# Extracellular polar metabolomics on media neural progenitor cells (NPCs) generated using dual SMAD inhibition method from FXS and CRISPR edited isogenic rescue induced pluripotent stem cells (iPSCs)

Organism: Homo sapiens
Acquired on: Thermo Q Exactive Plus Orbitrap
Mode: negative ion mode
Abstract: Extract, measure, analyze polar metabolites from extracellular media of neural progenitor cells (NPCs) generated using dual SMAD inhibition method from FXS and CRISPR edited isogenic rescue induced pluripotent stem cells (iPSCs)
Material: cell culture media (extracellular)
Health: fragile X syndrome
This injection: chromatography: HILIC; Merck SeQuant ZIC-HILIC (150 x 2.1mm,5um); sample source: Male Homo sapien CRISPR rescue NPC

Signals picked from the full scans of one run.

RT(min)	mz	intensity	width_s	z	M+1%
6.16	226.109	6.9e4	17	-	-
6.16	165.066	6.5e4	21	-	-
6.16	152.034	6.1e4	23	-	-
6.18	129.018	5.9e5	6	-	-
6.18	79.956	2.9e5	9	-	-
6.18	161.008	2.4e5	14	-	-
6.18	108.995	1.2e5	21	-	-
6.18	235.953	8.4e4	10	-	-
6.18	172.051	7.2e4	11	-	-
6.18	415.028	6.6e4	21	-	-
6.18	180.077	5.9e4	9	-	-
6.19	481.161	2.5e5	14	1	22
6.19	272.883	7.9e4	74	-	-
6.21	131.034	7.3e5	7	-	-
6.21	94.003	1.7e5	7	-	-
6.21	199.061	1.5e5	27	-	-
6.21	153.030	1.4e5	26	-	-
6.21	215.067	1.4e5	17	-	-
6.21	115.050	1.1e5	27	-	-
6.21	137.986	9.6e4	29	-	-
6.21	72.992	9.6e4	26	-	-
6.21	143.070	8.6e4	46	-	-
6.21	171.040	7.8e4	14	-	-
6.21	157.024	7.5e4	7	-	-
6.23	140.985	4.2e5	29	-	-
6.23	192.033	6.8e4	14	-	-
6.25	243.062	6.1e5	14	1	12
6.25	94.976	1.8e5	7	-	-
6.25	134.972	1.2e5	36	-	-
6.25	172.949	9.4e4	31	-	-
6.25	185.046	9.1e4	30	-	-
6.25	136.990	8.6e4	31	-	-
6.25	215.056	6.9e4	36	-	-
6.25	168.049	6.9e4	39	-	-
6.25	234.932	5.6e4	7	-	-
6.28	112.050	4.5e5	6	-	-
6.28	193.072	1.9e5	40	-	-
6.28	155.070	1.6e5	19	-	-
6.28	94.982	1.5e5	10	-	-
6.28	94.970	9.8e4	6	-	-
6.28	170.081	7.5e4	10	-	-
6.28	150.041	7.2e4	10	-	-
6.28	172.969	5.7e4	7	-	-
6.28	352.858	5.7e4	27	-	-
6.30	127.075	8.4e4	23	-	-
6.33	133.051	6.1e5	9	-	-
6.33	194.939	2.6e5	36	-	-
6.33	79.956	2.3e5	7	-	-
6.33	94.003	2.1e5	10	-	-
6.33	203.093	1.4e5	29	-	-
6.33	115.014	1.4e5	10	-	-
6.33	140.045	1.1e5	20	-	-
6.33	149.035	1.0e5	11	-	-
6.33	100.984	9.7e4	81	-	-
6.33	151.061	8.2e4	26	-	-
6.33	430.078	7.6e4	14	-	-
6.33	180.077	6.8e4	10	-	-
6.33	136.039	6.6e4	7	-	-
6.33	93.045	6.6e4	14	-	-
6.33	136.014	6.5e4	10	-	-
6.33	149.071	6.5e4	6	-	-
6.33	149.994	6.3e4	9	-	-
6.33	162.959	5.7e4	11	-	-
6.33	108.975	5.7e4	7	-	-
6.35	80.964	7.1e5	16	-	-
6.35	115.075	2.3e5	101	-	-
6.35	151.025	1.1e5	11	-	-
6.35	169.051	1.1e5	11	-	-
6.35	239.070	7.9e4	27	-	-
6.35	166.050	7.9e4	36	-	-
6.35	121.003	7.0e4	6	-	-
6.35	218.068	6.9e4	10	-	-
6.35	96.968	6.1e4	9	-	-
6.35	111.044	5.9e4	16	-	-
6.35	187.073	5.6e4	9	-	-
6.37	247.094	6.6e4	16	-	-
6.37	150.041	6.2e4	10	-	-
6.40	187.097	1.6e5	24	-	-
6.40	173.056	1.1e5	14	-	-
6.40	204.088	1.1e5	27	-	-
6.42	131.035	5.8e5	10	-	-
6.42	133.051	5.6e5	9	-	-
6.42	139.006	2.4e5	30	-	-
6.42	78.973	8.9e4	57	-	-
6.42	205.073	8.7e4	14	-	-
6.42	172.965	8.7e4	9	-	-
6.42	203.057	8.6e4	24	-	-
6.42	141.066	8.3e4	27	-	-
6.42	221.154	7.9e4	81	-	-
6.42	188.093	7.6e4	11	-	-
6.42	95.060	7.5e4	9	-	-
6.42	352.064	7.1e4	17	-	-
6.42	170.046	6.4e4	6	-	-
6.42	376.153	6.2e4	16	-	-
6.42	155.045	6.1e4	10	-	-
6.42	206.046	5.7e4	6	-	-
6.44	76.003	1.6e5	10	-	-
6.44	162.030	9.8e4	27	-	-
6.44	74.992	9.0e4	9	-	-
6.44	248.080	8.4e4	88	-	-
6.44	138.055	8.3e4	47	-	-
6.44	158.035	7.9e4	9	-	-
6.44	312.019	7.7e4	13	-	-
6.44	95.012	7.4e4	10	-	-
6.44	182.046	7.3e4	6	-	-
6.44	165.040	7.3e4	16	-	-
6.44	117.045	7.1e4	9	-	-
6.44	234.041	6.1e4	11	-	-
6.47	290.037	7.3e5	15	-	-
6.47	255.132	1.8e5	11	-	-
6.47	313.931	1.3e5	33	-	-
6.47	117.068	1.2e5	13	-	-
6.47	291.037	7.0e4	11	-	-
6.47	92.974	7.0e4	27	-	-
6.47	96.968	6.1e4	7	-	-
6.47	287.912	5.9e4	19	-	-
6.49	103.998	1.2e5	60	-	-
6.49	94.991	9.2e4	6	-	-
6.49	235.953	7.7e4	26	-	-
6.49	94.986	6.2e4	10	-	-
6.49	292.034	6.1e4	14	-	-
6.49	156.063	5.8e4	7	-	-
6.54	79.956	2.9e5	4	-	-
6.54	136.039	6.4e4	6	-	-
6.54	213.077	6.0e4	10	-	-
6.56	248.973	7.0e5	107	1	2
6.56	152.001	6.7e5	61	-	-
6.56	140.985	5.4e5	54	-	-
6.56	77.968	5.0e5	10	-	-
6.56	154.086	2.6e5	33	-	-
6.56	239.140	2.3e5	89	-	-
6.56	110.975	2.2e5	94	-	-
6.56	207.051	1.7e5	50	-	-
6.56	172.949	1.1e5	7	-	-
6.56	194.012	1.0e5	41	-	-
6.56	126.027	9.5e4	67	-	-
6.56	232.065	9.2e4	20	-	-
6.56	156.951	9.2e4	20	-	-
6.57	253.117	6.2e4	6	-	-
6.59	135.970	2.7e5	103	-	-
6.59	108.995	6.1e4	7	-	-
6.61	171.102	1.1e5	40	-	-
6.62	251.101	7.8e4	5	-	-
6.64	132.029	1.0e5	14	-	-
6.64	203.056	7.7e4	7	-	-
6.64	126.019	7.1e4	13	-	-
6.66	94.003	2.1e5	6	-	-
6.66	76.003	1.8e5	4	-	-
6.66	160.062	1.7e5	7	-	-
6.66	115.014	1.2e5	4	-	-
6.66	99.044	9.9e4	103	-	-
6.66	162.030	9.3e4	6	-	-
6.66	98.035	9.0e4	6	-	-
6.66	110.043	8.7e4	6	-	-
6.66	317.112	8.4e4	7	-	-
6.66	115.050	8.1e4	7	-	-
6.66	122.071	7.2e4	14	-	-
6.66	151.061	7.0e4	6	-	-
6.66	79.029	6.7e4	7	-	-
6.66	140.045	6.2e4	10	-	-
6.68	135.049	3.2e5	90	-	-
6.68	127.039	1.0e5	60	-	-
6.68	115.051	7.8e4	9	-	-
6.68	152.034	7.1e4	21	-	-
6.68	358.064	6.8e4	16	-	-
6.68	156.066	6.6e4	16	-	-
6.68	96.968	6.4e4	6	-	-
6.71	105.018	6.7e5	19	-	-
6.71	229.072	8.2e4	80	-	-
6.71	215.093	7.1e4	39	-	-
6.71	182.046	6.6e4	7	-	-
6.71	411.089	7.5e4	76	-	-
6.73	93.033	7.0e5	19	-	-
6.73	288.022	4.0e5	14	-	-
6.73	169.097	3.3e5	70	-	-
6.73	342.120	2.3e5	13	-	-
6.73	180.073	1.4e5	13	-	-
6.73	187.108	1.2e5	16	-	-
6.73	147.055	9.5e4	19	-	-
6.73	176.082	8.7e4	11	-	-
6.73	137.071	8.1e4	11	-	-
6.73	139.039	7.3e4	29	-	-
6.73	434.006	7.2e4	13	-	-
6.73	128.009	7.2e4	13	-	-
6.73	343.064	6.9e4	24	-	-
6.73	281.108	6.1e4	41	-	-
6.73	252.088	9.2e4	16	-	-
6.75	297.153	2.9e5	73	-	-
6.75	119.049	2.5e5	14	-	-
6.75	79.956	2.0e5	7	-	-
6.75	166.017	1.7e5	69	-	-
6.75	114.051	1.5e5	6	-	-
6.75	134.060	1.2e5	21	-	-
6.75	145.061	1.1e5	26	-	-
6.75	107.049	9.2e4	21	-	-
6.75	281.045	6.8e4	23	-	-
6.75	119.975	5.7e4	6	-	-
6.76	336.022	1.1e5	13	-	-
6.76	258.044	8.1e4	13	-	-
6.78	432.009	5.1e5	13	1	24
6.78	413.999	4.5e5	13	1	20
6.78	163.039	4.3e5	14	-	-
6.78	141.018	4.0e5	63	-	-
6.78	440.148	2.2e5	17	-	-
6.78	405.105	2.1e5	16	-	-
6.78	399.097	1.6e5	10	-	-
6.78	586.180	1.6e5	13	1	34
6.78	326.188	1.3e5	73	-	-
6.78	203.013	1.2e5	29	-	-
6.78	148.062	1.1e5	9	-	-
6.78	170.081	8.5e4	31	-	-
6.78	594.211	8.1e4	16	-	-
6.78	187.073	6.3e4	7	-	-
6.78	221.067	6.0e4	4	-	-
6.78	223.039	6.0e4	20	-	-
6.78	391.155	3.9e5	16	1	20
6.78	564.184	5.7e4	10	1	38
6.80	202.048	5.3e5	20	-	-
6.80	339.200	2.7e5	77	-	-
6.80	196.061	2.3e5	29	-	-
6.80	193.090	1.8e5	30	-	-
6.80	162.077	1.3e5	16	-	-
6.80	212.056	1.3e5	14	-	-
6.80	184.007	1.3e5	43	-	-
6.80	150.055	1.1e5	23	-	-
6.80	181.063	1.0e5	13	-	-
6.80	223.073	1.0e5	11	-	-
6.80	215.056	9.1e4	37	-	-
6.80	222.078	8.5e4	9	-	-
6.80	236.024	6.1e4	16	-	-
6.80	266.151	5.6e4	74	-	-
6.81	447.164	1.1e5	14	1	22
6.81	298.156	6.1e4	74	-	-
6.83	267.066	2.9e5	76	-	-
6.83	139.006	2.5e5	11	-	-
6.83	341.109	1.7e5	66	-	-
6.83	135.011	1.6e5	77	-	-
6.83	522.183	1.2e5	14	1	22
6.83	290.008	9.8e4	17	-	-
6.83	366.053	9.5e4	30	-	-
6.83	220.101	8.0e4	17	-	-
6.83	96.044	7.1e4	17	-	-
6.83	385.129	7.0e4	13	-	-
6.83	138.055	6.6e4	11	-	-
6.83	179.034	6.0e4	6	-	-
6.83	441.151	5.6e4	14	-	-
6.83	222.044	5.6e4	10	-	-
6.85	325.184	6.2e5	77	-	-
6.85	136.050	5.5e5	7	-	-
6.85	135.044	5.1e5	24	-	-
6.85	77.968	5.0e5	50	-	-
6.85	265.148	2.6e5	76	-	-
6.85	89.013	1.6e5	19	-	-
6.85	176.057	1.3e5	39	-	-
6.85	155.035	1.2e5	9	-	-
6.85	180.077	1.1e5	9	-	-
6.85	358.003	1.0e5	21	-	-
6.85	227.093	5.9e4	80	-	-
6.85	311.169	6.8e5	76	-	-
6.85	340.203	6.0e4	79	-	-
6.87	133.051	4.9e5	6	-	-
6.87	165.018	1.7e5	51	-	-
6.87	156.066	7.8e4	7	-	-
6.87	208.061	5.8e4	7	-	-
6.88	253.086	1.9e5	14	1	7
6.90	120.065	5.5e5	27	-	-
6.90	140.071	2.4e5	93	-	-
6.90	196.028	8.1e4	23	-	-
6.90	139.039	6.7e4	26	-	-
6.90	280.026	6.6e4	20	-	-
6.92	312.172	1.4e5	76	-	-
6.92	78.973	8.3e4	6	-	-
6.92	195.905	7.2e4	23	-	-
6.92	283.069	6.5e4	17	-	-
6.92	242.041	9.6e4	23	-	-
6.94	155.946	6.8e5	71	-	-
6.94	94.991	1.2e5	9	-	-
6.94	124.006	1.2e5	49	-	-
6.94	371.869	8.8e4	35	-	-
6.94	175.953	7.2e4	17	-	-
6.94	150.041	6.2e4	9	-	-
6.94	235.953	5.7e4	6	-	-
6.97	135.944	3.7e5	81	-	-
6.97	137.939	1.7e5	27	-	-
6.97	95.013	8.8e4	39	-	-
6.97	372.866	6.3e4	37	-	-
6.99	82.040	5.9e5	13	-	-
6.99	124.050	5.5e5	10	-	-
6.99	108.019	5.5e5	10	-	-
6.99	162.066	5.4e5	10	-	-
6.99	110.035	4.7e5	10	-	-
6.99	189.077	4.6e5	10	-	-
6.99	177.077	3.9e5	11	-	-
6.99	158.046	2.9e5	9	-	-
6.99	210.078	2.9e5	11	-	-
6.99	190.073	2.8e5	13	-	-
6.99	150.030	2.7e5	9	-	-
6.99	134.071	2.6e5	9	-	-
6.99	108.055	2.4e5	10	-	-
6.99	97.039	2.3e5	13	-	-
6.99	152.046	2.3e5	7	-	-
6.99	139.050	2.1e5	10	-	-
6.99	166.061	2.1e5	10	-	-
6.99	164.046	2.1e5	9	-	-
6.99	188.057	2.0e5	10	-	-
6.99	119.060	1.8e5	11	-	-
6.99	96.008	1.6e5	14	-	-
6.99	132.019	1.6e5	9	-	-
6.99	205.072	1.4e5	26	-	-
6.99	177.040	1.2e5	16	-	-
6.99	118.003	1.2e5	13	-	-
6.99	185.046	1.2e5	29	-	-
6.99	147.055	9.2e4	9	-	-
6.99	178.072	9.0e4	56	-	-
6.99	97.003	7.3e4	6	-	-
7.02	156.943	4.4e5	69	-	-
7.02	125.034	4.1e5	10	-	-
7.02	95.024	3.8e5	13	-	-
7.02	99.019	3.4e5	13	-	-
7.02	114.018	2.5e5	10	-	-
7.02	76.003	2.4e5	7	-	-
7.02	311.902	2.2e5	25	-	-
7.02	79.956	2.1e5	11	-	-
7.02	162.078	1.8e5	10	-	-
7.02	138.030	1.7e5	11	-	-
7.02	178.061	1.7e5	9	-	-
7.02	164.082	1.6e5	11	-	-
7.02	148.062	1.5e5	10	-	-
7.02	148.014	1.5e5	96	-	-
7.02	176.046	1.3e5	17	-	-
7.02	135.019	1.2e5	9	-	-
7.02	72.992	1.0e5	27	-	-
7.02	115.050	1.0e5	11	-	-
7.02	137.046	9.3e4	7	-	-
7.02	96.044	7.8e4	7	-	-
7.02	100.003	7.8e4	19	-	-
7.02	293.891	2.6e5	27	-	-
7.02	294.888	2.0e5	26	-	-
7.04	370.869	2.8e5	32	-	-
7.04	369.153	1.6e5	13	1	14
7.04	137.986	1.4e5	30	-	-
7.04	172.097	9.3e4	11	-	-
7.04	94.974	8.3e4	6	-	-
7.04	138.019	8.1e4	29	-	-
7.04	170.081	7.3e4	24	-	-
7.06	175.062	7.0e5	10	-	-
7.06	147.067	6.8e5	11	-	-
7.06	144.056	5.0e5	10	-	-
7.06	198.078	4.6e5	11	-	-
7.06	172.062	4.5e5	11	-	-
7.06	173.046	4.5e5	10	-	-
7.06	146.035	4.0e5	10	-	-
7.06	133.040	3.1e5	10	-	-
7.06	225.089	2.7e5	3	-	-
7.06	123.019	2.7e5	10	-	-
7.06	214.073	2.7e5	13	-	-
7.06	200.094	2.6e5	11	-	-
7.06	183.067	2.6e5	10	-	-
7.06	212.094	2.3e5	11	-	-
7.06	174.066	2.2e5	9	-	-
7.06	133.059	2.2e5	9	-	-
7.06	191.057	2.2e5	10	-	-
7.06	203.093	2.2e5	9	-	-
7.06	156.056	2.2e5	11	-	-
7.06	89.013	2.0e5	10	-	-
7.06	120.019	2.0e5	9	-	-
7.06	135.066	1.9e5	10	-	-
7.06	146.054	1.9e5	9	-	-
7.06	199.073	1.8e5	9	-	-
7.06	147.030	1.7e5	20	-	-
7.06	211.073	1.5e5	9	-	-
7.06	229.084	1.5e5	4	-	-
7.06	204.088	1.5e5	9	-	-
7.06	230.104	1.5e5	3	-	-
7.06	242.104	1.4e5	6	-	-
7.06	154.061	1.2e5	41	-	-
7.06	187.072	1.2e5	13	-	-
7.06	149.035	1.2e5	14	-	-
7.06	176.082	1.2e5	11	-	-
7.06	252.100	1.1e5	6	-	-
7.06	251.105	1.0e5	13	-	-
7.06	94.991	9.9e4	7	-	-
7.06	244.084	9.9e4	3	-	-
7.06	224.094	9.8e4	13	-	-
7.06	218.068	9.7e4	10	-	-
7.06	141.066	8.8e4	6	-	-
7.06	264.101	8.4e4	6	-	-
7.06	218.104	8.3e4	10	-	-
7.06	208.062	7.6e4	7	-	-
7.06	227.068	6.8e4	13	-	-
7.06	231.100	6.0e4	6	-	-
7.06	257.079	5.7e4	6	-	-
7.09	312.899	1.3e5	31	-	-
7.09	172.963	8.3e4	19	-	-
7.11	90.970	2.8e5	91	-	-
7.11	247.094	1.3e5	9	-	-
7.11	308.995	9.4e4	7	-	-
7.11	145.061	9.4e4	11	-	-
7.11	239.003	8.5e4	9	-	-
7.11	222.098	7.9e4	9	-	-
